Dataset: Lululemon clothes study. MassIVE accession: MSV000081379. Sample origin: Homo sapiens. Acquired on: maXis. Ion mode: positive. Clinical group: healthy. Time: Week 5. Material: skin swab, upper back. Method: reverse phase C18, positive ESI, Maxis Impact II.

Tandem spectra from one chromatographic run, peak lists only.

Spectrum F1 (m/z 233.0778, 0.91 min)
# Mass,Rel. Int. [%]
94.0599,24
107.0474,13
134.0154,25
179.1035,18
187.1229,24
188.1185,31
191.0140,15
202.9842,28
207.1277,19
213.9207,26
215.0757,15
216.1225,12
217.0927,22
217.1396,24
233.0776,100

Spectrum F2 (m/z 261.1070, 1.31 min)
# Mass,Rel. Int. [%]
113.0490,37
130.0499,69
132.0988,80
199.0652,71
199.1157,71
201.0442,63
204.0126,100
227.0637,49
230.9028,63
231.0239,77
243.0418,49
243.1373,60
244.1215,86
245.0681,66

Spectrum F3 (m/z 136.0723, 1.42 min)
# Mass,Rel. Int. [%]
100.9334,13
136.0735,100

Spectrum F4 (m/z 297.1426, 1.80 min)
# Mass,Rel. Int. [%]
173.0657,16
183.0349,19
193.9678,15
203.0781,9
204.0869,9
218.9661,27
219.0192,11
232.9278,19
237.1193,16
238.1461,24
239.1491,13
262.0656,18
262.1011,12
262.9723,24
279.1324,69
280.1296,18
281.1310,16
297.1467,100

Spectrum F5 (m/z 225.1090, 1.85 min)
# Mass,Rel. Int. [%]
97.9900,25
107.0825,18
109.0263,21
117.0755,19
126.0992,16
146.1152,5
193.0119,14
204.0297,30
206.0972,10
206.9816,20
207.0905,20
207.1335,17
208.1005,21
209.1187,23
209.1648,10
225.1117,100

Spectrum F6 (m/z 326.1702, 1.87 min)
# Mass,Rel. Int. [%]
102.0528,8
112.0896,7
113.0404,8
124.0390,7
127.0580,7
145.0506,7
152.1410,7
156.0773,13
159.0809,8
166.0870,8
166.1127,7
196.0782,7
202.9954,8
204.1461,10
217.0016,10
231.0691,11
275.9819,8
280.1695,10
287.0210,8
289.1234,8
309.1389,7
326.1704,100

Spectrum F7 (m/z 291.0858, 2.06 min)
# Mass,Rel. Int. [%]
86.0971,12
123.0434,48
124.0507,14
126.0008,12
137.0595,10
139.0379,100
139.0625,10
147.0428,11
161.0634,19
165.0315,14
165.0564,19
177.0544,10
179.0343,11
180.0735,12
181.0384,12
203.0694,10
207.0664,13
237.0776,10
264.0809,11
265.0754,10
275.1723,10
291.0818,35

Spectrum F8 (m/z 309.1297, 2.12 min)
# Mass,Rel. Int. [%]
114.1058,21
152.0723,15
177.0545,9
215.1019,12
231.1086,13
251.0829,9
255.1033,15
265.0946,23
271.9606,17
291.0365,11
294.9942,19
297.2285,13
307.0836,10
309.1329,100

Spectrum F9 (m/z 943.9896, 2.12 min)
# Mass,Rel. Int. [%]
250.1025,19
256.1095,15
303.0834,19
352.1693,16
355.0002,19
444.0536,18
450.9753,29
467.0341,18
504.1667,18
509.1333,22
648.9041,16
664.7512,19
674.7495,16
701.2314,18
713.1470,21
726.6922,29
760.5386,28
806.7317,16
923.2490,17
941.1308,21
942.3775,19
943.9910,100

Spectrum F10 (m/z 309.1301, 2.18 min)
# Mass,Rel. Int. [%]
87.0941,13
88.0389,16
113.0701,16
125.0949,20
139.0531,14
141.0919,20
181.0464,16
185.0773,17
202.8935,12
204.0468,14
209.1072,12
223.0842,16
227.0637,22
234.9666,16
237.1021,26
245.0360,18
258.0894,12
259.0885,14
275.0963,16
277.1812,14
304.9900,14
309.1322,100

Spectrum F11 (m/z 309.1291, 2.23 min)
# Mass,Rel. Int. [%]
85.0359,13
95.0883,13
100.9673,15
109.1011,19
115.0373,15
121.0497,16
133.1131,24
158.9962,9
170.0864,9
172.9553,15
175.0753,13
181.0329,12
183.1128,14
185.0744,17
197.1171,10
209.0869,15
231.1116,13
251.1965,13
268.0698,11
280.9869,12
283.0236,19
309.1314,100

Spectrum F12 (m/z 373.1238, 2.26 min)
# Mass,Rel. Int. [%]
97.0677,32
156.0720,23
176.0677,20
178.9998,15
193.0840,16
198.1448,16
210.1627,19
213.1117,17
214.0229,17
265.1144,25
303.2121,17
306.1076,22
307.1398,19
313.1334,23
317.8698,20
320.0750,18
324.9926,20
337.8808,29
338.3679,15
339.1559,20
371.1650,18
373.1280,100

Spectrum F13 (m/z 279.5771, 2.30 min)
# Mass,Rel. Int. [%]
91.0407,25
110.9738,23
123.0851,24
125.0571,27
127.0268,27
133.0305,25
162.9887,23
171.0619,23
181.0277,25
184.0717,27
185.0847,27
203.0666,25
219.1058,24
245.0548,23
245.0766,30
249.0708,23
259.0664,25
260.0736,29
268.0713,100
269.0585,23
269.7159,23
277.0789,68

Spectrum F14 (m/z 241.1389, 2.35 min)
# Mass,Rel. Int. [%]
139.1120,31
159.0669,24
165.1059,25
167.1079,22
179.1811,35
181.0788,19
187.0796,21
198.0748,12
198.1001,19
205.1152,29
206.7957,11
207.1366,15
224.0075,16
225.1236,28
229.0941,30
241.1414,100

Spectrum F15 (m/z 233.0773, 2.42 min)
# Mass,Rel. Int. [%]
119.0794,18
138.0640,22
147.0532,16
158.9061,13
165.0675,16
171.1193,14
182.0044,32
192.0643,15
205.0809,17
215.0234,16
223.0695,25
229.0699,16
233.0790,100

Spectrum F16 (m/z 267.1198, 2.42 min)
# Mass,Rel. Int. [%]
121.1003,34
203.0554,21
209.0152,26
226.1046,47
231.0605,35
231.1362,38
241.0375,40
249.0709,25
251.1180,40
255.0624,41
267.1220,100

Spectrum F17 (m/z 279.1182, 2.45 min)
# Mass,Rel. Int. [%]
120.0816,19
123.1028,23
133.0972,10
151.0673,21
163.0396,19
175.0730,16
187.0931,13
214.9533,12
233.1600,13
236.0884,12
237.0870,15
243.1227,13
243.1600,15
256.9487,16
259.0695,14
261.0478,9
267.9528,11
279.1196,100

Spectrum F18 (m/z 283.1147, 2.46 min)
# Mass,Rel. Int. [%]
95.0496,11
120.0354,7
147.1208,8
149.0960,11
157.9861,9
161.0875,10
181.0867,20
183.1049,9
191.1077,7
197.0754,8
209.1160,22
223.1021,9
225.0099,7
231.0907,9
259.0258,9
259.0887,10
265.1374,19
267.1058,9
268.0831,11
281.1041,9
281.1386,9
283.1142,100

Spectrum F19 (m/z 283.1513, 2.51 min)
# Mass,Rel. Int. [%]
123.0406,9
125.0637,7
169.0855,6
172.0447,9
172.0624,17
183.0940,7
210.1106,8
211.0932,9
223.1169,15
236.1066,7
236.9825,11
238.0014,7
240.1230,4
240.1754,6
247.1510,5
251.0894,11
264.1553,6
265.1387,28
267.1382,5
268.0536,8
280.9304,12
283.1501,100

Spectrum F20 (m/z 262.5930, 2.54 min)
# Mass,Rel. Int. [%]
107.0516,15
109.1033,16
127.0379,18
158.1086,15
171.1224,15
184.0762,16
185.0908,16
189.0046,17
191.0663,17
196.0729,19
197.0641,32
199.1104,14
201.1301,15
205.0827,14
206.0686,18
207.1421,19
227.0759,19
233.0702,17
237.0837,18
245.1419,15
251.0884,100
260.0951,23

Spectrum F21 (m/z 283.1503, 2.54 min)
# Mass,Rel. Int. [%]
128.0207,21
133.0971,17
151.0427,16
152.0086,16
158.9762,18
158.9966,25
173.0549,21
174.0388,16
181.1214,17
188.0366,16
191.0704,22
195.0159,20
197.0654,18
198.0577,16
202.1084,17
206.0686,17
218.0739,18
237.0867,16
260.0896,18
266.1431,29
277.0817,18
283.1520,100

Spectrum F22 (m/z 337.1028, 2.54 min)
# Mass,Rel. Int. [%]
86.0952,19
139.0484,22
186.9323,22
187.1447,25
204.8840,26
207.9999,16
219.8892,19
221.0750,13
249.0958,14
253.0560,23
291.0774,26
293.0036,15
298.1942,20
302.8860,15
305.0908,14
307.0628,15
309.1252,25
319.1170,13
320.1210,13
321.1088,13
321.1588,16
337.1053,100

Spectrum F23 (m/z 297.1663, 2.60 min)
# Mass,Rel. Int. [%]
81.0707,25
134.0546,17
139.0766,18
149.0630,23
166.0590,17
185.0908,16
215.0261,17
221.1135,17
224.0787,18
228.0190,16
239.2042,18
245.1186,31
250.0811,24
251.0768,27
261.1184,24
263.1400,16
277.0950,17
279.0377,16
279.9232,17
280.8036,17
281.1808,19
297.1684,100

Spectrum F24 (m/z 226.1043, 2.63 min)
# Mass,Rel. Int. [%]
95.0419,18
113.0195,14
123.1154,11
127.0763,21
139.1086,17
159.0770,12
162.0496,22
164.0483,23
167.1002,11
191.1427,20
192.1224,11
205.0525,16
206.0661,11
207.1388,16
209.1559,21
215.0206,13
226.1044,100

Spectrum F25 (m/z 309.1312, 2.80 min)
# Mass,Rel. Int. [%]
98.0572,50
121.0403,59
125.0973,44
139.0544,100
161.0623,67
165.0675,57
181.0537,52
189.0870,41
222.0416,44
224.0701,41
231.1393,41
261.0254,43
266.1500,69
281.7658,46
287.0250,61
291.1320,50
291.9380,57
292.1354,63
293.1401,43
293.1693,74
300.1063,63
302.0898,52

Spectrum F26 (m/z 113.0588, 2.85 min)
# Mass,Rel. Int. [%]
75.8327,4
113.0588,100

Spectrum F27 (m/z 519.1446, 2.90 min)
# Mass,Rel. Int. [%]
149.0960,18
160.0880,15
179.0477,16
181.0493,34
188.9909,19
234.9910,16
238.9733,16
267.1581,16
297.1189,16
307.1396,20
315.3856,16
328.8633,15
364.2339,24
386.0595,15
440.1556,16
480.1308,17
481.2224,16
487.1073,16
499.0111,21
507.5005,20
517.4081,17
519.1453,100

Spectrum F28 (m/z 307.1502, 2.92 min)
# Mass,Rel. Int. [%]
125.0971,9
133.0489,9
133.0925,8
139.0320,8
181.0143,12
181.0511,13
197.1200,9
199.0427,12
223.1318,9
226.1075,15
254.0296,10
262.9947,11
268.0527,8
269.0981,9
279.0443,8
283.0807,16
283.1578,9
284.0801,9
286.0909,9
288.0208,14
291.1454,8
307.1522,100

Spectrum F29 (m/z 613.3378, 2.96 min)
# Mass,Rel. Int. [%]
205.0096,8
209.0814,7
267.1571,20
301.1834,8
359.1061,8
366.1903,6
367.1093,6
367.2120,7
369.2260,12
381.1413,6
390.1162,8
415.1130,9
489.1535,8
492.1354,6
499.1004,6
509.0396,7
533.9872,7
549.2860,6
555.0043,9
609.2950,7
610.3917,7
613.3416,100

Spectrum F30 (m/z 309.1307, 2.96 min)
# Mass,Rel. Int. [%]
95.0884,14
115.0759,18
127.0784,28
156.1019,12
163.1108,22
174.1151,17
181.0492,15
182.0555,22
207.0849,12
221.8783,16
224.0818,14
229.0005,18
236.0241,18
237.0195,16
247.0134,12
266.9203,12
277.1250,14
278.1005,12
293.1334,15
299.0961,16
307.1552,21
309.1302,100

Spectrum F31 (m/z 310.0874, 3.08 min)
# Mass,Rel. Int. [%]
121.0411,49
142.1703,49
155.0706,53
173.0891,100
180.0804,71
181.0411,62
186.1083,53
187.1421,56
206.9931,53
208.9633,62
232.8377,60
237.0163,56
237.0930,56
240.0305,65
247.0885,60
249.1525,60
250.0555,55
267.0992,58
289.0730,71
292.1079,53
307.1013,58
310.0851,51

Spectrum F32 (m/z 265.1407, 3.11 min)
# Mass,Rel. Int. [%]
99.0853,7
121.0652,14
145.0723,15
145.1035,11
173.0576,18
183.1210,9
205.0886,18
206.0887,12
207.1422,8
209.1182,36
210.0529,7
217.0723,9
218.0916,13
223.1021,9
229.0818,9
231.0543,22
246.0721,10
247.0603,8
249.0708,10
249.1482,25
263.0771,9
265.1405,100

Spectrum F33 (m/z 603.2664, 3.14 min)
# Mass,Rel. Int. [%]
151.0817,70
167.0674,57
184.0760,48
185.0635,45
208.0974,73
230.1437,46
235.1159,61
268.0729,57
320.9550,66
324.1453,55
337.1009,46
357.1157,52
387.0613,57
427.5248,46
434.1094,52
441.1531,100
453.2531,48
479.2535,52
484.0480,48
542.2599,61
545.2273,46
600.6827,61

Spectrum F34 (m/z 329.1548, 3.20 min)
# Mass,Rel. Int. [%]
127.0740,4
172.9530,5
193.0829,22
193.1117,5
206.0831,5
211.0704,6
237.0808,4
238.0692,5
243.1150,6
253.0900,9
269.1200,6
287.1309,4
303.1212,5
307.1259,6
309.1290,8
310.1873,6
311.1259,6
320.1139,5
327.0838,5
327.1429,5
327.2138,6
329.1573,100

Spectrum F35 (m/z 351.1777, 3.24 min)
# Mass,Rel. Int. [%]
107.0474,44
133.0672,18
171.0409,27
178.0895,22
184.0599,21
184.1707,25
205.1263,22
237.1081,20
243.1659,20
247.0640,19
254.1437,22
258.0843,35
262.9138,17
267.0902,37
293.1569,28
297.1805,18
333.1789,29
333.2947,17
348.0406,18
349.1534,45
349.1996,55
351.1783,100

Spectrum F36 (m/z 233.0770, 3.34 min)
# Mass,Rel. Int. [%]
98.9763,6
101.0595,7
123.0806,9
143.1074,7
145.0579,8
159.0491,11
159.1044,11
167.0382,7
191.0967,7
207.0332,10
214.9911,7
215.1286,6
216.1314,6
217.1398,4
227.0938,5
227.9619,9
233.0778,100

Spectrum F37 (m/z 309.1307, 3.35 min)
# Mass,Rel. Int. [%]
101.0715,16
109.1054,22
115.0759,23
123.0784,19
152.9825,18
175.1414,13
209.1534,16
211.1656,16
219.1782,14
227.0938,22
227.1598,19
247.1667,14
260.9769,18
265.1435,16
273.1511,19
282.1133,16
289.1068,14
289.1542,16
291.1387,18
292.1385,19
307.1543,14
309.1305,100

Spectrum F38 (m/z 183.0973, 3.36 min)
# Mass,Rel. Int. [%]
97.9723,14
107.0887,32
121.1068,21
123.0784,21
131.9715,25
137.1015,25
138.1365,35
141.9599,28
142.0587,29
143.0002,18
146.0574,24
155.0090,11
159.9731,75
160.0654,40
160.9762,22
167.1077,25
169.0726,29
177.9873,34
183.0998,100

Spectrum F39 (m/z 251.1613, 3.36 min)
# Mass,Rel. Int. [%]
95.0864,11
101.0574,7
107.0817,9
117.0884,7
169.9488,7
171.1165,7
173.0968,7
175.0306,8
181.0330,8
181.8001,9
182.1171,7
188.1240,12
198.9275,7
211.0902,7
212.9548,7
220.0871,10
228.1031,9
233.1567,7
234.9497,7
241.0589,8
243.1039,7
251.1619,100

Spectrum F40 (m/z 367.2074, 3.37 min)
# Mass,Rel. Int. [%]
85.0507,14
101.0574,18
125.1416,17
130.0658,15
139.0484,15
183.0724,19
184.1086,13
200.0695,15
205.0895,13
240.9476,14
251.1271,58
252.1259,14
266.0456,13
291.1176,18
293.1282,15
309.1671,35
310.1676,13
348.1002,16
349.2060,19
365.1396,12
365.2645,14
367.2093,100

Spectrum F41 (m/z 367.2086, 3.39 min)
# Mass,Rel. Int. [%]
164.0811,10
183.1182,9
192.0171,11
193.1142,12
199.0426,11
231.1449,9
235.1252,10
251.1263,73
252.0969,10
267.1576,9
272.8843,10
287.1392,13
290.0656,15
295.1687,11
309.1631,16
312.8758,9
330.1934,10
345.8891,10
353.8830,11
365.1548,15
365.1979,48
367.2097,100

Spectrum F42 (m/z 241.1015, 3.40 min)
# Mass,Rel. Int. [%]
113.0637,39
137.0781,48
141.0516,52
151.1112,31
203.0551,51
213.0448,36
219.1072,43
222.9234,49
223.0959,100
225.8798,33
231.0541,36

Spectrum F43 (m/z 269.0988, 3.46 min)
# Mass,Rel. Int. [%]
86.0657,9
100.0470,11
119.0859,8
121.0608,6
134.1053,9
154.1225,8
161.0571,8
183.0239,6
183.0832,11
199.0989,9
211.0729,11
233.1872,11
234.9604,12
238.0629,16
242.9083,7
249.1241,13
251.1146,12
253.0624,6
253.1352,10
267.1577,13
269.0990,100

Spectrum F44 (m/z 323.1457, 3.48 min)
# Mass,Rel. Int. [%]
95.0670,20
98.0315,12
115.0823,17
121.0980,16
124.0436,14
143.1097,16
159.0817,14
165.0878,12
189.1005,16
190.0739,18
201.0934,14
223.0901,13
237.0316,17
238.0998,14
261.1120,21
263.1206,12
305.1361,12
305.8845,14
306.1806,15
307.1641,12
321.1680,14
323.1475,100

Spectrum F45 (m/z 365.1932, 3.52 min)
# Mass,Rel. Int. [%]
84.9589,20
117.0884,18
152.0380,25
182.1144,23
187.1120,21
190.0903,22
210.0643,23
227.0666,24
233.1962,21
251.1308,19
252.1634,19
265.1077,25
271.1632,18
275.0467,19
279.1840,20
324.6585,24
328.0511,19
349.1785,32
357.1084,43
363.1755,54
363.2151,20
365.1921,100

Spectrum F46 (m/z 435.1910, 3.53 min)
# Mass,Rel. Int. [%]
107.0496,70
121.0367,35
139.0452,34
171.0619,27
193.1022,35
197.0753,36
233.0828,37
240.1168,30
251.0958,33
266.1205,47
268.1287,34
270.0790,37
293.1367,35
311.0540,35
352.9959,38
363.2123,34
366.1253,35
375.1117,35
417.1838,27
417.2159,31
433.2187,44
435.1914,100

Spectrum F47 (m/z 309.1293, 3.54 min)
# Mass,Rel. Int. [%]
109.1054,18
123.0409,13
127.0784,16
149.0595,15
165.0725,15
167.0691,13
175.1414,13
183.1372,15
191.1104,14
211.1685,15
240.1076,16
248.8665,12
250.0492,12
251.1021,15
252.1256,16
274.2316,13
286.0754,16
291.1284,15
293.0889,13
295.1244,16
307.1990,13
309.1302,100

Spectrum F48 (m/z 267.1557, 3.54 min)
# Mass,Rel. Int. [%]
96.9912,19
122.0312,17
135.0989,16
143.0740,16
147.0748,14
151.0721,14
151.1117,14
155.0585,17
161.8466,17
167.1077,21
193.1199,14
199.0371,17
210.0904,25
226.9257,17
240.0520,17
244.8864,17
246.0877,23
248.1006,15
249.1053,14
249.1385,30
251.1620,25
267.1552,100

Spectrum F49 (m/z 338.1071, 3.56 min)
# Mass,Rel. Int. [%]
85.0655,51
95.0846,51
111.1200,72
113.0555,82
134.0594,77
139.0134,85
159.0769,87
173.1181,85
183.1023,49
208.0893,77
213.0452,80
237.1177,67
249.1119,62
254.1441,49
265.1016,72
275.0966,51
282.1938,74
293.1438,49
294.8853,67
323.1895,72
329.8792,97
336.1956,100

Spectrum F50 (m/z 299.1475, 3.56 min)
# Mass,Rel. Int. [%]
105.0746,13
109.0972,9
157.0539,10
180.0485,16
181.0439,16
184.0710,11
185.0802,12
196.1094,20
203.0952,9
213.1091,9
236.1956,15
239.0043,9
243.2067,10
245.0363,14
255.1674,10
258.1953,8
266.0590,9
272.1451,13
276.8202,7
281.1343,13
293.0653,8
299.1483,100

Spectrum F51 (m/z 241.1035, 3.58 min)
# Mass,Rel. Int. [%]
105.0338,15
113.0639,13
121.0992,18
128.1448,5
154.0658,25
154.1202,9
162.0520,18
167.1062,15
181.1136,13
189.1116,18
192.9429,7
200.9495,15
201.0964,14
205.0296,11
207.1394,12
228.0462,9
231.0605,14
241.1048,100

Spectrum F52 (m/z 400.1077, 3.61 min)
# Mass,Rel. Int. [%]
97.0304,28
98.1084,26
125.1016,38
155.0262,26
158.0986,30
167.0742,48
172.0975,27
188.1268,26
199.1495,34
208.1465,31
217.0722,30
245.1405,62
265.1596,26
294.0818,26
301.0761,30
317.1122,100
340.1319,26
383.1434,45
384.9685,27
391.1078,25
398.2251,34
398.2571,27

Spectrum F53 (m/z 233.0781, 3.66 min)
# Mass,Rel. Int. [%]
107.0494,31
116.9741,6
159.0740,21
166.0870,33
170.0551,27
171.1137,28
173.1334,34
199.0003,17
201.8903,25
203.0720,18
205.0833,24
207.0301,24
216.1370,12
221.0925,25
222.1004,30
233.0766,100

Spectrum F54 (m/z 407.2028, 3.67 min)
# Mass,Rel. Int. [%]
84.9608,11
137.0573,13
165.0905,10
193.0010,11
211.0702,12
217.1399,10
251.1265,25
277.9545,12
284.0971,12
299.1306,15
305.0877,12
317.8486,11
346.2267,11
361.2000,12
379.1340,12
385.0470,14
398.1102,14
405.0621,13
405.1971,15
405.2082,11
405.2237,20
407.2070,100

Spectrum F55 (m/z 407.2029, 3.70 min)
# Mass,Rel. Int. [%]
98.0671,16
99.0794,14
110.0770,15
119.0556,19
127.0718,14
179.0186,17
179.1092,15
230.0899,14
245.1355,15
251.1283,49
275.1165,15
286.1754,16
293.1268,16
299.7304,15
327.1073,15
370.8852,16
388.0620,20
395.2111,14
405.1870,20
405.1955,28
405.2908,19
407.2054,100

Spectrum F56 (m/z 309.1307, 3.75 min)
# Mass,Rel. Int. [%]
99.0794,15
117.0907,17
143.0717,16
157.0963,13
180.1100,16
183.1077,13
203.0923,13
211.1696,18
212.1711,12
221.1404,16
238.0509,13
247.1387,13
247.1857,18
253.1419,14
261.1315,13
291.1899,20
293.0244,13
293.2119,19
298.1430,12
307.1458,20
307.1869,15
309.1343,100

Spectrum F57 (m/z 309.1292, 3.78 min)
# Mass,Rel. Int. [%]
96.0794,20
101.0975,19
125.0993,16
155.1031,18
183.0401,21
186.0403,19
205.1235,19
211.0874,29
211.1713,19
212.9200,18
223.9983,17
227.1658,22
247.1747,27
248.1915,18
249.1431,42
269.0425,29
269.1405,24
275.1327,21
290.2253,19
293.1435,17
304.9344,20
309.1323,100

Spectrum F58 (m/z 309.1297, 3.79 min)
# Mass,Rel. Int. [%]
93.0678,15
125.0970,16
151.1160,16
189.1249,11
202.0007,14
211.1693,15
213.1261,11
218.1707,15
227.1655,10
231.0873,11
240.9412,11
247.1789,11
251.1933,13
265.1464,10
273.1803,14
289.0015,12
291.1893,11
292.1620,11
293.2104,23
298.0427,15
307.1617,12
309.1288,100

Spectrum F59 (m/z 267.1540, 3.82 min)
# Mass,Rel. Int. [%]
105.0336,30
125.0503,19
129.0910,16
141.0871,30
162.0974,6
177.1288,23
191.0085,13
209.2598,7
216.9020,19
228.9280,15
231.0905,23
233.1172,16
249.1413,23
249.1838,32
251.1493,16
258.1245,17
265.1433,10
267.1572,100

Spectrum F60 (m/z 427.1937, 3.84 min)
# Mass,Rel. Int. [%]
104.0542,13
156.1067,14
168.1106,20
195.1008,14
197.0818,16
207.0962,14
210.0730,15
211.0787,16
240.1630,18
258.0893,14
266.1788,19
269.1927,14
279.0908,19
292.9047,18
312.0944,15
329.9511,16
369.3943,15
372.1783,14
385.2342,15
386.2472,14
419.1949,17
427.1937,100

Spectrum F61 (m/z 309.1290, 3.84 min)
# Mass,Rel. Int. [%]
107.0825,8
115.1122,13
125.0948,13
149.1373,17
164.1169,10
165.1157,11
189.1223,13
193.1198,11
194.0785,13
209.1532,14
213.8799,10
227.0606,10
245.0640,13
253.1035,18
275.1689,9
275.1953,21
284.0330,6
290.1166,7
293.2191,11
307.2478,7
309.1319,100

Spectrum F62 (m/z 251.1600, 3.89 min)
# Mass,Rel. Int. [%]
123.0827,5
127.0738,6
155.1030,6
169.0905,7
170.1227,5
179.0821,7
183.0831,6
193.9508,6
201.1299,5
215.1369,5
216.9341,7
229.0876,7
229.1298,9
230.1226,6
231.1206,7
232.9286,6
233.1521,5
234.1520,6
234.9511,5
235.1282,6
243.1565,6
251.1605,100

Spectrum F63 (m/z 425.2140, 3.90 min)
# Mass,Rel. Int. [%]
139.0342,19
163.0737,18
167.0689,22
168.0821,16
180.0695,16
195.1257,21
205.0948,20
217.1483,17
229.0966,16
251.1492,15
262.1812,16
265.1096,18
267.1282,15
269.0793,19
337.1669,17
351.2131,17
352.2140,15
364.8191,20
401.9212,20
407.2045,18
423.1994,34
425.2131,100
